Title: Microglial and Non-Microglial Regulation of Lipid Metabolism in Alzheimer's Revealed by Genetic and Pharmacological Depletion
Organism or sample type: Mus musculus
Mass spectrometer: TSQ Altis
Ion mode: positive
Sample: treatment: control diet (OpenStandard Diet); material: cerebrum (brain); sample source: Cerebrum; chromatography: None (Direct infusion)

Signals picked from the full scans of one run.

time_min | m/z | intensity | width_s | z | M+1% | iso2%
0.02 | 737.4 | 2.4e6 | 3 | - | - | -
0.02 | 738.4 | 2.1e6 | 3 | 1 | 54 | -
0.07 | 745.3 | 4.1e6 | 3 | 1 | 19 | -
0.07 | 744.3 | 3.2e6 | 3 | - | - | -
0.07 | 743.3 | 1.6e6 | 3 | - | - | -
0.09 | 716.2 | 1.0e5 | 4 | - | - | -
0.14 | 710.0 | 1.3e5 | 4 | - | - | -
0.14 | 800.1 | 1.1e5 | 12 | - | - | -
0.16 | 707.7 | 1.1e5 | 7 | - | - | -
0.19 | 631.7 | 1.0e5 | 7 | - | - | -
0.19 | 709.5 | 8.9e4 | 5 | - | - | -
0.19 | 727.6 | 7.3e4 | 7 | - | - | -
0.20 | 550.3 | 3.1e6 | 3 | - | - | -
0.20 | 551.3 | 2.0e6 | 3 | 1 | 41 | -
0.20 | 553.2 | 6.9e5 | 3 | - | - | -
0.21 | 626.5 | 1.4e5 | 5 | - | - | -
0.22 | 700.8 | 4.4e4 | 4 | - | - | -
0.23 | 779.6 | 1.6e5 | 5 | - | - | -
0.23 | 688.1 | 9.3e4 | 5 | - | - | -
0.28 | 560.3 | 9.7e5 | 3 | - | - | -
0.28 | 559.3 | 6.0e5 | 3 | - | - | -
